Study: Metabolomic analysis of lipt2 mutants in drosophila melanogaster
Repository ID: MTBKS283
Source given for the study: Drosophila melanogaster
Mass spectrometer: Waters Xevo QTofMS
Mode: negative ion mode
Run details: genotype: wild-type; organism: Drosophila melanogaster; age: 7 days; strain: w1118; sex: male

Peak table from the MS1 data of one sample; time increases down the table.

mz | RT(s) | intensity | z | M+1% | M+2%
188.972 | 5 | 9.1e0 | - | - | -
60.018 | 7 | 3.0e0 | - | - | -
172.824 | 10 | 3.0e0 | - | - | -
118.915 | 14 | 1.5e1 | - | - | -
218.001 | 14 | 6.1e0 | - | - | -
240.971 | 17 | 1.5e1 | - | - | -
242.966 | 17 | 8.1e0 | - | - | -
244.968 | 19 | 6.1e0 | - | - | -
676.943 | 21 | 1.2e1 | - | - | -
60.014 | 21 | 6.1e0 | - | - | -
144.973 | 22 | 1.2e1 | - | - | -
388.976 | 22 | 6.0e0 | - | - | -
128.954 | 23 | 1.1e1 | - | - | -
106.040 | 24 | 1.0e1 | - | - | -
136.051 | 24 | 6.1e0 | - | - | -
87.007 | 26 | 1.5e1 | - | - | -
878.220 | 26 | 1.3e1 | - | - | -
388.129 | 26 | 1.1e1 | - | - | -
829.302 | 27 | 1.3e1 | - | - | -
342.104 | 27 | 1.2e1 | - | - | -
613.242 | 28 | 6.1e0 | - | - | -
225.056 | 29 | 1.5e1 | - | - | -
711.238 | 29 | 7.1e0 | - | - | -
112.987 | 30 | 1.5e1 | - | - | -
129.020 | 30 | 1.0e1 | - | - | -
147.029 | 30 | 6.1e0 | - | - | -
422.144 | 31 | 1.1e1 | - | - | -
142.015 | 31 | 1.2e1 | - | - | -
425.146 | 31 | 9.1e0 | - | - | -
157.996 | 35 | 3.0e0 | - | - | -
113.021 | 38 | 8.7e0 | - | - | -
100.041 | 38 | 2.0e0 | - | - | -
114.051 | 38 | 1.5e1 | - | - | -
105.021 | 38 | 4.4e0 | - | - | -
144.967 | 39 | 3.0e0 | - | - | -
102.034 | 39 | 2.0e0 | - | - | -
101.025 | 40 | 5.1e0 | - | - | -
142.020 | 41 | 8.1e0 | - | - | -
91.003 | 41 | 3.0e0 | - | - | -
158.991 | 42 | 1.0e1 | - | - | -
101.019 | 42 | 5.3e0 | - | - | -
88.033 | 46 | 2.0e0 | - | - | -
60.015 | 49 | 5.1e0 | - | - | -
240.972 | 49 | 1.1e1 | - | - | -
157.112 | 49 | 2.0e0 | - | - | -
218.010 | 50 | 4.1e0 | - | - | -
244.017 | 52 | 1.3e1 | - | - | -
98.025 | 52 | 7.1e0 | - | - | -
140.009 | 55 | 9.1e0 | - | - | -
114.019 | 55 | 9.1e0 | - | - | -
288.053 | 55 | 3.0e0 | - | - | -
125.040 | 55 | 3.0e0 | - | - | -
60.020 | 56 | 4.1e0 | - | - | -
205.048 | 58 | 4.1e0 | - | - | -
142.021 | 59 | 9.1e0 | - | - | -
274.109 | 60 | 6.1e0 | - | - | -
89.022 | 61 | 1.3e1 | - | - | -
75.010 | 62 | 9.4e0 | - | - | -
72.991 | 63 | 1.5e1 | - | - | -
96.018 | 63 | 1.0e1 | - | - | -
105.020 | 63 | 8.1e0 | - | - | -
164.957 | 63 | 6.1e0 | - | - | -
140.012 | 65 | 1.0e1 | - | - | -
74.940 | 65 | 7.2e0 | - | - | -
294.155 | 66 | 1.3e1 | - | - | -
428.971 | 66 | 4.1e0 | - | - | -
154.927 | 66 | 1.4e1 | - | - | -
197.981 | 66 | 1.0e1 | - | - | -
389.090 | 67 | 1.1e1 | - | - | -
60.010 | 67 | 2.0e0 | - | - | -
315.011 | 68 | 1.2e1 | - | - | -
142.022 | 68 | 6.1e0 | - | - | -
388.085 | 68 | 5.5e0 | - | - | -
91.003 | 68 | 4.1e0 | - | - | -
196.593 | 68 | 1.4e1 | - | - | -
277.054 | 68 | 8.1e0 | - | - | -
92.929 | 69 | 7.1e0 | - | - | -
114.059 | 69 | 4.1e0 | - | - | -
455.087 | 70 | 1.5e1 | - | - | -
130.020 | 70 | 6.1e0 | - | - | -
108.902 | 70 | 6.1e0 | - | - | -
83.013 | 70 | 5.1e0 | - | - | -
57.031 | 70 | 5.1e0 | - | - | -
73.029 | 71 | 4.1e0 | - | - | -
240.971 | 72 | 1.0e1 | - | - | -
74.938 | 72 | 9.1e0 | - | - | -
168.837 | 73 | 4.8e0 | - | - | -
85.027 | 73 | 1.3e1 | - | - | -
140.010 | 74 | 1.1e1 | - | - | -
218.010 | 74 | 8.1e0 | - | - | -
83.009 | 74 | 7.1e0 | - | - | -
284.995 | 74 | 2.0e0 | - | - | -
268.076 | 75 | 9.1e0 | - | - | -
538.147 | 75 | 4.1e0 | - | - | -
319.039 | 75 | 2.0e0 | - | - | -
158.995 | 77 | 5.1e0 | - | - | -
179.062 | 77 | 4.1e0 | - | - | -
188.976 | 77 | 8.1e0 | - | - | -
357.000 | 77 | 3.0e0 | - | - | -
114.896 | 78 | 1.4e1 | - | - | -
